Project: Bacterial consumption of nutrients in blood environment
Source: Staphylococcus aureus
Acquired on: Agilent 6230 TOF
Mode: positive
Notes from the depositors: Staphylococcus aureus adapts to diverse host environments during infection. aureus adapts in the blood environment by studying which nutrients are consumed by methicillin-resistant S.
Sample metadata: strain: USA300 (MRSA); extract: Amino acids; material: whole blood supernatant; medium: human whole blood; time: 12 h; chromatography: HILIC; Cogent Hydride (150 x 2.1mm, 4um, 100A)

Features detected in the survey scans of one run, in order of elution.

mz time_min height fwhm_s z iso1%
290.126 23.05 6.5e3 22 - -
176.043 23.07 8.0e3 41 - -
313.997 23.10 1.1e4 80 - -
278.144 23.10 1.0e4 15 - -
212.104 23.10 9.1e3 18 - -
276.088 23.12 8.9e3 34 - -
209.185 23.12 7.2e3 9 - -
292.147 23.12 6.6e3 11 - -
305.122 23.13 1.2e4 19 - -
179.540 23.15 8.7e3 13 - -
273.164 23.15 6.9e3 24 - -
200.052 23.17 1.2e4 6 - -
112.556 23.17 1.2e4 14 - -
273.089 23.17 9.6e3 6 - -
199.126 23.17 9.5e3 12 - -
175.031 23.17 7.4e3 12 - -
248.153 23.17 7.0e3 21 - -
278.203 23.18 1.9e4 21 - -
323.158 23.18 1.0e4 62 - -
233.079 23.20 1.5e4 27 - -
319.139 23.20 1.0e4 28 - -
218.149 23.22 7.5e3 18 - -
192.082 23.23 1.0e4 29 - -
252.990 23.23 6.8e3 22 - -
276.992 23.23 6.5e3 14 - -
315.023 23.25 8.6e3 12 - -
329.155 23.25 7.3e3 26 - -
200.006 23.27 1.4e4 11 - -
219.054 23.27 7.9e3 8 - -
520.340 23.28 7.1e3 44 - -
285.116 23.31 1.3e4 20 - -
212.105 23.31 8.4e3 6 - -
264.105 23.31 6.4e3 15 - -
279.133 23.33 1.5e4 6 - -
292.146 23.33 6.9e3 13 - -
248.089 23.35 1.3e4 10 - -
179.542 23.36 8.8e3 52 - -
232.106 23.38 1.4e4 7 - -
200.031 23.38 1.2e4 11 - -
378.950 23.38 9.7e3 9 - -
266.114 23.38 7.0e3 7 - -
112.552 23.40 1.2e4 30 - -
235.117 23.41 1.6e4 70 - -
285.112 23.41 1.2e4 9 - -
224.105 23.41 7.9e3 6 - -
345.018 23.41 6.4e3 9 - -
305.117 23.43 1.2e4 18 - -
272.102 23.43 1.0e4 26 - -
235.123 23.45 1.6e4 21 - -
399.245 23.45 8.3e3 60 - -
176.044 23.46 7.5e3 9 - -
302.973 23.46 7.5e3 19 - -
115.081 23.48 1.3e4 32 - -
192.543 23.48 1.2e4 11 - -
268.126 23.48 9.3e3 34 - -
216.093 23.51 8.0e3 7 - -
218.053 23.51 6.5e3 8 - -
104.105 23.53 1.3e4 39 - -
381.211 23.53 7.8e3 88 - -
209.184 23.53 7.1e3 11 - -
315.031 23.55 9.1e3 9 - -
212.105 23.56 8.9e3 13 - -
325.161 23.56 8.8e3 153 - -
323.163 23.58 9.4e3 12 - -
147.001 23.58 6.8e3 21 - -
263.178 23.58 6.5e3 52 - -
115.079 23.60 1.3e4 7 - -
104.063 23.61 6.6e3 10 - -
302.974 23.63 7.5e3 4 - -
362.979 23.63 6.7e3 19 - -
351.182 23.63 6.6e3 26 - -
224.104 23.70 7.5e3 10 - -
176.044 23.75 7.4e3 8 - -
74.528 23.78 1.0e4 11 - -
216.085 23.78 8.5e3 17 - -
248.156 23.78 7.6e3 24 - -
399.240 23.81 6.9e3 8 - -
256.119 23.83 6.4e3 9 - -
279.213 23.85 6.5e3 19 - -
321.142 23.88 7.1e3 8 - -
